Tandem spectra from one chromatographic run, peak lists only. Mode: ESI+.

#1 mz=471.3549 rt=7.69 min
{"peak_list": [[95.0794, 246], [191.0941, 250], [215.1134, 275], [218.1303, 246], [243.1847, 254], [261.2179, 283], [277.2235, 283], [309.2257, 408], [371.2340, 304], [394.2476, 337], [408.3479, 262], [425.3665, 408], [438.2830, 300], [453.3197, 512], [454.3482, 358], [455.3356, 462], [469.2650, 254], [469.3442, 999]]}

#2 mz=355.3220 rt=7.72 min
{"peak_list": [[95.0170, 595], [95.0826, 491], [99.0592, 381], [135.1164, 399], [165.1008, 370], [171.0819, 352], [211.1704, 312], [248.2288, 364], [257.2031, 335], [297.2726, 422], [308.0955, 352], [321.3150, 404], [331.3088, 318], [337.3093, 422], [339.2666, 468], [353.2309, 491], [353.2807, 630], [355.3192, 999]]}

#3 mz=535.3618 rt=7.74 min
{"peak_list": [[163.1084, 36], [191.1402, 38], [221.1218, 50], [229.2041, 33], [239.0874, 40], [279.2332, 37], [299.2416, 39], [321.2372, 34], [329.2448, 38], [335.2100, 84], [336.2353, 34], [495.3511, 62], [517.4272, 34], [532.3033, 38], [532.3856, 62], [533.2957, 47], [533.3880, 438], [535.3605, 999]]}

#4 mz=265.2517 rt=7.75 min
{"peak_list": [[81.0689, 274], [95.0838, 432], [97.1023, 777], [109.0832, 280], [111.1021, 479], [135.0991, 310], [143.1442, 496], [149.1281, 315], [167.1385, 228], [191.1762, 146], [223.1221, 228], [247.2357, 999], [248.2442, 204]]}

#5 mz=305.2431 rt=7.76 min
{"peak_list": [[89.0295, 129], [167.1175, 129], [169.9865, 82], [177.1022, 98], [258.1428, 74], [271.2126, 151], [305.2397, 999]]}

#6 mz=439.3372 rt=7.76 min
{"peak_list": [[95.0879, 137], [121.1006, 124], [161.0865, 119], [196.1297, 127], [217.1645, 115], [221.1863, 109], [269.0426, 97], [281.2413, 119], [285.2598, 110], [287.1554, 101], [292.2045, 120], [312.2683, 132], [324.2728, 129], [353.2554, 124], [420.2893, 110], [437.2462, 114], [437.3201, 999], [439.3362, 621]]}

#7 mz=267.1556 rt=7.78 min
{"peak_list": [[96.0905, 52], [109.1073, 98], [111.1139, 79], [126.1041, 91], [127.1439, 52], [180.1569, 76], [231.1875, 82], [247.2379, 49], [248.2460, 134], [251.2377, 55], [265.2527, 48], [267.1546, 999]]}

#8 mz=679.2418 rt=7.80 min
{"peak_list": [[233.0710, 55], [249.0542, 42], [337.1019, 452], [338.0945, 168], [339.1119, 53], [365.1343, 999], [365.1862, 44], [366.1260, 112], [677.3731, 46], [677.4423, 106]]}

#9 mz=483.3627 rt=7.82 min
{"peak_list": [[95.0764, 264], [97.1016, 246], [137.1370, 229], [157.0808, 294], [175.1555, 307], [193.0791, 190], [213.1086, 221], [235.1432, 333], [269.2313, 346], [349.2553, 208], [365.1297, 281], [429.3622, 195], [441.3101, 281], [481.2349, 190], [481.2808, 307], [481.3301, 661], [481.3586, 917], [483.3678, 999]]}

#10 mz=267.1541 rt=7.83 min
{"peak_list": [[96.0882, 61], [99.0721, 74], [133.0228, 84], [150.1387, 105], [183.1958, 70], [223.1864, 62], [249.1468, 45], [265.1559, 33], [267.1531, 999]]}

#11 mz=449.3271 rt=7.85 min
{"peak_list": [[97.0581, 99], [136.0638, 78], [159.1292, 90], [167.0630, 112], [177.1244, 103], [177.1663, 99], [186.1167, 85], [194.0541, 92], [229.1478, 111], [287.0876, 85], [303.2284, 513], [304.1835, 87], [304.2292, 359], [330.2658, 122], [339.2395, 95], [447.3160, 194], [447.3862, 160], [449.3322, 999]]}

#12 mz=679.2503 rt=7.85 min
{"peak_list": [[97.1001, 50], [337.1024, 480], [338.1103, 61], [365.1369, 999], [366.1405, 199], [676.4918, 61], [677.4213, 40], [677.4609, 77]]}

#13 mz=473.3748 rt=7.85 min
{"peak_list": [[113.1186, 181], [139.0764, 170], [175.1123, 167], [217.1386, 651], [218.1636, 194], [231.1990, 227], [259.1562, 165], [283.2239, 170], [313.2733, 413], [316.2278, 167], [331.2869, 175], [383.3236, 192], [438.3449, 173], [455.3263, 580], [455.3735, 999], [456.3880, 281], [457.3569, 165], [471.3570, 192]]}

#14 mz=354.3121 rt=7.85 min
{"peak_list": [[85.1003, 442], [99.1058, 647], [117.0720, 655], [118.0733, 344], [121.0986, 581], [131.0876, 524], [147.1194, 401], [167.1192, 459], [231.1261, 401], [252.1888, 401], [253.2664, 352], [261.1968, 352], [268.2289, 303], [291.1877, 410], [331.2159, 500], [331.3044, 999], [333.3021, 369], [335.3324, 991]]}

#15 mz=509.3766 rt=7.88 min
{"peak_list": [[95.0877, 90], [97.1053, 71], [173.0806, 124], [189.0877, 83], [189.1162, 87], [206.1893, 70], [225.1199, 74], [227.1262, 76], [247.1441, 71], [256.2574, 100], [282.1381, 65], [369.1852, 65], [412.3639, 97], [465.3259, 132], [466.3225, 68], [467.3449, 80], [506.3815, 72], [509.3759, 999]]}

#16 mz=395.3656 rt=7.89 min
{"peak_list": [[107.0571, 80], [125.1361, 143], [133.1047, 89], [135.1192, 98], [147.0794, 153], [149.1202, 105], [173.1343, 130], [174.1319, 93], [191.1776, 80], [201.1635, 203], [215.1875, 111], [227.2003, 79], [241.1845, 102], [333.2786, 101], [341.3030, 127], [379.2474, 98], [393.2472, 107], [395.3623, 999]]}

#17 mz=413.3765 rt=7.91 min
{"peak_list": [[107.0856, 72], [147.1224, 88], [148.0583, 78], [159.1161, 87], [161.1273, 113], [163.1440, 66], [173.1288, 92], [205.1893, 71], [213.1635, 91], [217.1670, 80], [255.1995, 88], [297.2411, 69], [353.3141, 69], [395.3548, 314], [396.3697, 132], [411.3153, 123], [411.3612, 78], [413.3719, 999]]}

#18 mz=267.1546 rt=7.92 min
{"peak_list": [[108.0806, 23], [125.1198, 120], [238.2104, 126], [247.2534, 99], [249.1057, 44], [249.1910, 74], [265.2659, 88], [267.1529, 999]]}

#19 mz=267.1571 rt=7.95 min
{"peak_list": [[121.1040, 413], [135.0788, 445], [137.1129, 141], [159.0836, 510], [223.1997, 662], [247.2392, 521], [249.1531, 673], [249.2088, 423], [253.1788, 695], [265.2068, 195], [265.2479, 999]]}

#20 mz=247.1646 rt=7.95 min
{"peak_list": [[106.1168, 188], [124.0852, 999], [126.1118, 211], [165.1158, 162], [189.0918, 231], [247.1627, 511]]}

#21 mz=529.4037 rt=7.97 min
{"peak_list": [[151.1041, 93], [161.0546, 77], [183.2107, 96], [195.0625, 87], [203.1785, 77], [219.0556, 101], [225.1257, 99], [227.2259, 89], [233.1106, 84], [245.1278, 110], [249.1824, 77], [269.0652, 115], [321.2434, 80], [415.3536, 80], [449.3202, 150], [509.3819, 184], [527.4344, 119], [529.3986, 999]]}

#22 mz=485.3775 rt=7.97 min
{"peak_list": [[147.0504, 28], [163.1132, 28], [187.0321, 25], [199.0689, 28], [212.1497, 32], [239.2424, 25], [282.2021, 26], [296.2372, 31], [393.2921, 24], [421.4566, 24], [441.3322, 24], [447.3694, 28], [465.3238, 31], [465.3816, 27], [482.3625, 31], [483.3066, 25], [483.3716, 63], [485.3782, 999]]}

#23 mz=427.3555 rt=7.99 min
{"peak_list": [[93.0635, 454], [109.0996, 999], [145.1039, 447], [154.0919, 375], [171.1053, 572], [175.1429, 368], [177.1664, 506], [192.1759, 447], [205.1908, 730], [243.1151, 421], [255.1485, 434], [264.2060, 388], [385.3434, 592], [409.3424, 434], [410.3251, 434], [410.4004, 572], [413.3210, 362], [425.3747, 638]]}

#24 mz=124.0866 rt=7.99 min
{"peak_list": [[123.0916, 72], [123.4115, 52], [123.7783, 26], [124.0655, 85], [124.0876, 999], [124.4667, 40]]}

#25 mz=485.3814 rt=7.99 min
{"peak_list": [[107.0914, 88], [111.1150, 86], [135.1205, 105], [181.0954, 111], [201.1074, 75], [203.1434, 86], [239.2368, 136], [342.2871, 111], [399.3608, 114], [427.3110, 104], [428.3439, 77], [443.3471, 95], [445.3113, 89], [465.4116, 105], [467.3534, 86], [482.3775, 93], [483.3552, 445], [485.3842, 999]]}

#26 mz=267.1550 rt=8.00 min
{"peak_list": [[99.0419, 96], [101.0050, 39], [109.0638, 137], [123.1270, 142], [131.0569, 48], [249.1504, 77], [250.1754, 130], [267.1532, 999]]}

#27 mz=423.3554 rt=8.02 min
{"peak_list": [[107.0869, 524], [109.0605, 574], [175.1434, 772], [187.1054, 534], [189.1116, 524], [191.1754, 574], [193.1357, 772], [206.2054, 623], [237.1564, 593], [241.1799, 713], [245.2212, 999], [292.1249, 603], [311.2668, 871], [365.1348, 554], [367.1571, 574], [367.1834, 593], [403.3474, 623], [421.3536, 693]]}

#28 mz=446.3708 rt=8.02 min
{"peak_list": [[111.1133, 441], [119.0575, 521], [134.0999, 412], [159.1206, 536], [165.1644, 608], [173.0962, 391], [184.1244, 441], [195.1103, 463], [197.1323, 514], [200.1493, 586], [237.1662, 405], [255.1740, 659], [353.3110, 500], [427.2959, 507], [427.3281, 891], [430.3619, 630], [444.3369, 963], [446.3670, 999]]}

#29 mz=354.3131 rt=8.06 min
{"peak_list": [[95.0498, 432], [150.1377, 419], [177.1641, 317], [197.1582, 540], [279.1992, 310], [291.3037, 304], [295.2817, 351], [303.2598, 419], [313.3037, 513], [319.2906, 324], [326.3092, 236], [331.3020, 999], [332.3074, 419], [338.3047, 310], [350.3025, 500], [350.9207, 149], [352.3585, 243]]}

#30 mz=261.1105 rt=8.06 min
{"peak_list": [[260.1115, 32], [261.0588, 164], [261.1102, 999], [261.3585, 13]]}

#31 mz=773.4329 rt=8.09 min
{"peak_list": [[163.1116, 42], [309.2131, 63], [319.2027, 52], [337.0292, 43], [337.1025, 523], [338.1099, 71], [393.3570, 57], [433.3260, 54], [459.2183, 92], [459.3154, 999], [460.3281, 350], [461.3273, 42], [477.3341, 85], [595.4095, 44], [610.5015, 73], [769.4821, 42], [770.5400, 43], [771.4958, 98]]}

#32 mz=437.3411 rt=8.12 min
{"peak_list": [[93.0719, 161], [147.1080, 104], [153.1094, 117], [187.1490, 140], [215.1156, 148], [215.1821, 108], [229.1175, 121], [233.1525, 115], [275.2214, 121], [348.2664, 117], [377.2722, 115], [384.3658, 117], [395.2982, 129], [419.3464, 111], [420.3843, 115], [421.3657, 246], [422.3748, 200], [437.3463, 999]]}

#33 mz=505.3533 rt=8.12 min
{"peak_list": [[173.1384, 58], [176.1643, 55], [193.1272, 59], [197.1195, 77], [249.1194, 61], [325.2601, 57], [403.2211, 72], [411.2114, 80], [463.3127, 94], [463.3448, 140], [464.3298, 79], [464.3668, 122], [481.3738, 114], [482.3722, 72], [483.2977, 70], [483.3748, 75], [503.3385, 59], [505.3561, 999]]}

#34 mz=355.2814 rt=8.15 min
{"peak_list": [[109.1037, 384], [125.1292, 133], [131.0853, 105], [213.1835, 161], [217.1634, 150], [246.1154, 119], [290.2516, 182], [313.2946, 178], [314.2828, 276], [317.3182, 178], [331.2266, 161], [331.2617, 154], [331.2966, 311], [332.3061, 224], [333.2598, 217], [353.2382, 126], [353.2900, 112], [355.2814, 999]]}

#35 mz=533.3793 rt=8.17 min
{"peak_list": [[124.0780, 186], [195.0947, 119], [209.1066, 94], [213.0879, 124], [219.1799, 73], [249.1345, 158], [277.1281, 121], [294.1384, 87], [328.2554, 121], [333.1895, 73], [335.2269, 115], [371.3545, 128], [383.3639, 121], [388.2332, 64], [530.3202, 76], [531.2717, 149], [531.3625, 550], [533.3762, 999]]}

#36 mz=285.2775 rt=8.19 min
{"peak_list": [[85.1041, 95], [103.0727, 109], [115.0753, 47], [125.0943, 35], [139.1085, 43], [177.1574, 15], [201.1899, 69], [221.2284, 60], [267.0830, 69], [285.2751, 999]]}

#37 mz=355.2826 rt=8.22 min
{"peak_list": [[99.0311, 89], [148.0628, 105], [153.1524, 70], [154.0799, 79], [175.1133, 87], [190.1683, 123], [195.1665, 137], [205.1797, 81], [235.2303, 89], [279.1852, 113], [312.3219, 107], [313.2991, 66], [331.3017, 262], [331.3411, 89], [332.2073, 72], [332.2797, 60], [353.2666, 121], [355.2826, 999]]}

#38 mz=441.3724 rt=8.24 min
{"peak_list": [[95.0901, 240], [121.0979, 221], [139.0744, 419], [163.1125, 240], [181.1200, 263], [185.1340, 286], [201.1692, 355], [203.1740, 370], [221.1907, 221], [233.1833, 290], [247.1678, 324], [259.2321, 210], [313.2534, 252], [315.2528, 217], [421.3280, 355], [422.3593, 293], [439.2725, 355], [439.3438, 999]]}

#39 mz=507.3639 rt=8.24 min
{"peak_list": [[121.1060, 76], [125.0967, 57], [179.1091, 61], [181.0880, 69], [189.1230, 48], [229.1389, 49], [251.1240, 64], [253.1313, 89], [313.2568, 48], [332.2307, 48], [337.1015, 56], [378.3430, 54], [429.3347, 62], [455.3300, 61], [487.4095, 62], [491.3218, 61], [505.3521, 77], [507.3695, 999]]}

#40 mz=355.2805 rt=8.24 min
{"peak_list": [[124.0499, 106], [138.1227, 106], [163.0879, 122], [183.2071, 117], [193.1483, 127], [217.1163, 154], [233.0824, 103], [248.1390, 122], [267.1459, 132], [294.2914, 85], [313.2960, 207], [321.2315, 87], [331.2116, 98], [331.2958, 289], [332.3036, 138], [349.3059, 103], [353.2636, 85], [355.2810, 999]]}

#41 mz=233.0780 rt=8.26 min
{"peak_list": [[175.0756, 87], [233.0812, 999]]}

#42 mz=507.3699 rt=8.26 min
{"peak_list": [[87.0524, 569], [95.0528, 580], [109.0593, 923], [198.1224, 483], [221.1199, 419], [251.0629, 462], [251.1022, 483], [252.1292, 633], [253.2093, 612], [259.1461, 548], [283.1629, 515], [293.2376, 612], [299.2577, 462], [328.1422, 623], [339.2640, 892], [467.3405, 999], [505.2946, 720], [505.3339, 548]]}

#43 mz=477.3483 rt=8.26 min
{"peak_list": [[125.0648, 161], [159.1193, 86], [183.0674, 101], [190.1256, 109], [191.1119, 112], [215.1343, 77], [219.0895, 73], [303.2313, 328], [306.2443, 96], [327.2589, 124], [439.1383, 77], [441.3026, 90], [459.2863, 97], [475.2701, 129], [475.3675, 182], [475.4007, 163], [475.4787, 81], [477.3506, 999]]}

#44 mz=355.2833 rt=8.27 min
{"peak_list": [[88.1120, 129], [124.0745, 92], [135.1244, 104], [136.0794, 183], [145.0958, 124], [147.0770, 203], [177.1640, 114], [194.2027, 126], [204.1476, 134], [247.2270, 126], [301.2512, 101], [313.2528, 141], [331.2978, 208], [333.3028, 96], [353.1789, 129], [353.3150, 195], [353.3652, 311], [355.2805, 999]]}

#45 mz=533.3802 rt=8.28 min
{"peak_list": [[121.0291, 54], [195.0890, 72], [219.1191, 48], [227.1253, 113], [241.0919, 47], [251.1061, 74], [282.2770, 128], [285.2770, 61], [339.2309, 53], [339.2866, 50], [495.3519, 52], [512.3962, 67], [530.3482, 50], [531.2921, 67], [531.3463, 66], [531.3962, 182], [531.4522, 55], [533.3770, 999]]}

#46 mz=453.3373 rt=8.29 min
{"peak_list": [[95.0839, 231], [107.0927, 180], [124.0767, 242], [127.0838, 187], [162.0857, 228], [211.1218, 162], [215.1733, 184], [225.1051, 180], [245.1787, 191], [259.2009, 253], [279.2606, 283], [299.2225, 187], [319.3442, 272], [417.3231, 228], [435.3433, 316], [435.3988, 287], [436.3658, 283], [451.3396, 999]]}

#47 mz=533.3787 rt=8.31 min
{"peak_list": [[153.0928, 22], [178.0959, 27], [191.1109, 20], [195.0966, 136], [207.0980, 22], [209.1506, 27], [229.1410, 78], [251.0980, 39], [251.1348, 29], [305.1930, 20], [337.1155, 24], [340.3032, 31], [369.3147, 22], [463.3384, 24], [514.4020, 24], [531.3536, 57], [531.4065, 30], [533.3783, 999]]}

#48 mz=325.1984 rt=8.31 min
{"peak_list": [[97.1047, 101], [101.0674, 35], [113.1369, 92], [137.1318, 184], [158.1499, 87], [187.1400, 132], [205.1807, 186], [215.1860, 68], [216.0742, 115], [267.1144, 108], [267.2751, 85], [269.1247, 99], [285.2570, 80], [307.1566, 64], [323.1781, 115], [325.2005, 999]]}

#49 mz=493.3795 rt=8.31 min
{"peak_list": [[95.0776, 134], [100.0711, 132], [109.0888, 150], [109.0992, 134], [121.1009, 120], [123.1217, 134], [135.1034, 113], [165.1589, 134], [209.1062, 130], [235.1348, 278], [236.1273, 130], [265.2635, 141], [307.2694, 120], [401.2912, 127], [475.3767, 192], [491.2759, 134], [491.3759, 250], [493.3785, 999]]}

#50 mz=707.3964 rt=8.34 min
{"peak_list": [[134.1064, 54], [137.1123, 63], [171.0963, 52], [175.1281, 78], [233.1821, 52], [327.2084, 48], [337.0975, 97], [365.1355, 360], [366.1302, 113], [426.2922, 50], [477.2104, 48], [577.2636, 95], [651.3409, 155], [652.3386, 47], [705.3890, 50], [705.4611, 79], [705.5068, 53], [707.3980, 999]]}

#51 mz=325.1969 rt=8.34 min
{"peak_list": [[85.0947, 103], [115.0759, 124], [127.1158, 70], [191.1290, 77], [213.0475, 89], [222.1283, 87], [222.8220, 86], [269.2074, 31], [296.7600, 63], [307.2639, 91], [323.1964, 94], [325.1961, 999]]}

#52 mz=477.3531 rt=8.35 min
{"peak_list": [[125.0599, 21], [135.0910, 22], [166.1261, 26], [195.1025, 16], [206.2139, 17], [237.1198, 24], [297.1426, 24], [303.2352, 17], [352.7675, 22], [375.2917, 20], [436.3131, 16], [437.3225, 20], [439.3238, 18], [455.3180, 25], [474.4361, 22], [475.2848, 15], [475.3775, 24], [477.3562, 999]]}

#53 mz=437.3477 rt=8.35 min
{"peak_list": [[133.1090, 481], [161.1380, 399], [163.1475, 699], [171.1177, 530], [177.1317, 563], [180.1747, 350], [187.1402, 382], [191.1459, 448], [193.1288, 584], [227.1407, 333], [233.1526, 846], [240.1962, 333], [271.2072, 333], [273.1299, 339], [281.2090, 371], [354.2416, 377], [419.3430, 890], [421.3494, 999]]}

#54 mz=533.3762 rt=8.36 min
{"peak_list": [[93.0688, 182], [97.1014, 147], [174.1305, 174], [219.0894, 122], [249.0563, 114], [251.1178, 174], [261.1019, 182], [277.1342, 109], [282.2795, 112], [414.3603, 109], [452.9019, 171], [514.2866, 109], [514.3602, 150], [517.3206, 109], [530.3684, 158], [531.2861, 240], [531.4099, 128], [533.3801, 999]]}

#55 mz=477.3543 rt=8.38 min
{"peak_list": [[107.0783, 999], [123.0786, 743], [175.1404, 500], [193.1898, 563], [243.2008, 525], [305.2096, 487], [305.3254, 551], [364.3005, 512], [393.3036, 461], [394.3397, 525], [398.2953, 500], [429.2653, 832], [439.3466, 410], [459.3700, 576], [461.3693, 794], [474.4651, 423], [475.3172, 986], [475.3669, 922]]}

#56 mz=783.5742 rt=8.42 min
{"peak_list": [[181.0408, 176], [232.1357, 193], [337.0994, 237], [371.1807, 176], [393.2972, 915], [394.2821, 309], [413.2258, 248], [413.2605, 999], [414.2705, 312], [433.3132, 179], [436.3446, 185], [463.2776, 208], [505.3043, 185], [523.1323, 196], [525.2188, 176], [543.5063, 211], [781.4394, 196], [781.5260, 199]]}

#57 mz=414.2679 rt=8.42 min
{"peak_list": [[95.0828, 154], [107.0851, 127], [109.1031, 141], [133.1024, 177], [147.1107, 162], [149.1348, 125], [159.1162, 556], [161.1371, 197], [173.1338, 195], [177.1276, 405], [187.1484, 142], [199.1439, 121], [213.1590, 343], [227.1737, 159], [395.3669, 999], [396.3503, 243], [412.3622, 399], [414.2714, 526]]}

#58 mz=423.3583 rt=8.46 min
{"peak_list": [[109.0803, 169], [109.1034, 249], [136.1253, 257], [137.1354, 191], [161.1279, 199], [201.1542, 279], [205.1563, 413], [205.1957, 229], [213.1641, 181], [217.1958, 254], [220.1790, 191], [268.2521, 174], [327.2747, 408], [339.2639, 257], [421.2944, 337], [421.3466, 244], [421.3800, 307], [423.3547, 999]]}

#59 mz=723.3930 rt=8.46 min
{"peak_list": [[218.2109, 59], [266.1465, 45], [337.1058, 273], [351.1539, 45], [379.0668, 44], [409.1543, 51], [414.2401, 46], [521.2361, 70], [611.2271, 61], [611.2609, 68], [621.3251, 55], [665.3265, 47], [667.3175, 66], [668.3339, 122], [705.6041, 45], [721.4192, 242], [721.5074, 108], [723.3829, 999]]}

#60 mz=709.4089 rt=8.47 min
{"peak_list": [[331.2043, 162], [337.1002, 612], [338.1122, 244], [365.0768, 213], [365.1343, 741], [366.1166, 286], [366.1524, 232], [373.2906, 171], [455.2730, 169], [533.3964, 183], [654.3704, 188], [693.4982, 204], [694.4445, 162], [696.5111, 181], [707.3205, 312], [707.4055, 976], [707.4788, 999], [709.4077, 945]]}

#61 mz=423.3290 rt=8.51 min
{"peak_list": [[93.0719, 483], [95.0812, 593], [123.0781, 525], [125.0667, 703], [151.1539, 525], [180.9917, 872], [191.1661, 601], [217.1384, 567], [217.1944, 525], [219.1772, 474], [243.2149, 999], [271.2384, 466], [335.2861, 584], [367.1279, 491], [371.3481, 483], [403.3655, 474], [407.3155, 601], [421.2350, 525]]}

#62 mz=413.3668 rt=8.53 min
{"peak_list": [[109.1013, 304], [147.1198, 407], [175.1536, 223], [179.1364, 232], [219.1136, 356], [227.1650, 210], [229.1938, 236], [230.1910, 244], [233.1983, 321], [239.1814, 309], [303.0589, 266], [354.3112, 219], [395.3001, 300], [395.3638, 678], [396.3795, 412], [397.3476, 210], [398.3993, 249], [411.3578, 999]]}

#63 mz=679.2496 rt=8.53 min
{"peak_list": [[163.0774, 64], [183.1006, 95], [221.1114, 57], [291.2441, 57], [337.1028, 382], [338.0971, 209], [350.1864, 71], [365.1365, 999], [366.1330, 146], [369.2241, 84], [507.4048, 73], [561.3704, 78], [662.5234, 91], [676.3945, 66], [676.4987, 84], [676.5421, 79], [677.4440, 199], [677.5201, 70]]}

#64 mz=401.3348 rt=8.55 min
{"peak_list": [[81.0697, 93], [95.0882, 99], [135.1160, 341], [150.1371, 114], [162.1374, 103], [163.1467, 109], [179.1846, 97], [208.2048, 99], [259.2023, 213], [359.2548, 163], [381.2652, 107], [381.3312, 101], [383.3361, 244], [384.3274, 217], [399.2482, 105], [399.3006, 693], [399.3663, 140], [401.3394, 999]]}

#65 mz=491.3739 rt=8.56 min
{"peak_list": [[113.1342, 623], [207.0611, 482], [209.1126, 999], [244.1796, 458], [268.1523, 693], [283.1956, 541], [303.2161, 870], [379.1039, 517], [400.3507, 940], [411.3182, 693], [451.3032, 517], [451.3311, 776], [452.3871, 576], [469.3546, 517], [474.3706, 541], [476.4071, 881], [489.3713, 529], [489.4384, 541]]}

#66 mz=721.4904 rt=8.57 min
{"peak_list": [[117.0679, 55], [175.1313, 87], [189.1251, 66], [234.1756, 54], [269.1807, 47], [331.1425, 44], [337.1129, 42], [411.3267, 43], [419.3349, 44], [437.1873, 53], [521.3050, 42], [524.2996, 46], [533.3815, 45], [562.4401, 42], [705.6273, 49], [717.4741, 47], [719.4739, 70], [721.4856, 999]]}

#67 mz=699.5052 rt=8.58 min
{"peak_list": [[161.1284, 309], [227.1303, 979], [337.0895, 261], [397.2160, 929], [398.2204, 359], [401.2237, 261], [415.2074, 546], [416.2438, 218], [429.1705, 238], [511.3949, 999], [512.4019, 292], [515.3604, 231], [679.5014, 221], [681.4581, 483], [682.5058, 265], [696.4531, 228], [697.4962, 375], [697.5389, 379]]}

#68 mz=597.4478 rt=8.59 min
{"peak_list": [[99.0793, 146], [173.1261, 108], [183.0901, 116], [197.1134, 134], [203.1824, 89], [240.2096, 96], [283.1590, 149], [293.1842, 172], [295.2306, 113], [297.2271, 102], [405.3539, 236], [411.3764, 139], [423.3595, 999], [424.3641, 311], [425.3481, 90], [577.4444, 175], [595.4375, 231], [597.4469, 134]]}

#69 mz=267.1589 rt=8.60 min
{"peak_list": [[153.1158, 79], [165.0863, 119], [180.1201, 141], [191.1038, 136], [249.1467, 60], [264.2299, 62], [267.1555, 999]]}

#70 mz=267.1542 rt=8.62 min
{"peak_list": [[121.1014, 826], [135.0744, 913], [208.1341, 947], [249.1367, 999], [250.1778, 585]]}

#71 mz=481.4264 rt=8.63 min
{"peak_list": [[107.0757, 500], [135.1093, 476], [153.0959, 484], [159.1156, 343], [183.1546, 585], [184.1211, 429], [210.0423, 835], [219.0058, 398], [255.1850, 383], [282.2578, 398], [307.3118, 609], [311.2625, 445], [327.1455, 476], [438.3252, 500], [459.3129, 539], [465.4319, 445], [479.2440, 383], [479.3661, 999]]}

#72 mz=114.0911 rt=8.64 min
{"peak_list": [[113.0747, 242], [114.0921, 999]]}

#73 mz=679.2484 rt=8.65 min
{"peak_list": [[99.0421, 81], [163.0723, 62], [227.1039, 76], [243.1422, 106], [292.1543, 72], [335.2371, 71], [337.0475, 65], [337.1030, 791], [365.0322, 84], [365.1322, 999], [366.1422, 227], [385.2220, 75], [399.2135, 84], [675.4653, 63], [676.4509, 102], [676.5317, 83], [677.4578, 180], [677.4880, 245]]}

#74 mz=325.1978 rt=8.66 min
{"peak_list": [[102.0851, 117], [139.1102, 147], [149.1251, 162], [163.1334, 126], [167.0585, 196], [179.1670, 51], [214.1985, 123], [325.1986, 999]]}

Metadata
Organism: Homo sapiens
Mass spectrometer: maXis
Study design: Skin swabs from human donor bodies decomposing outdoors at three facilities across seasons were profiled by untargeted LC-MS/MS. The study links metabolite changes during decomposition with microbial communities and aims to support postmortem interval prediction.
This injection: treatment: decomposition of donor body outdoors; clinical group: deceased; method: reverse phase C18, positive ESI, maXis II; material: skin swab; extract: 80% methanol
Project: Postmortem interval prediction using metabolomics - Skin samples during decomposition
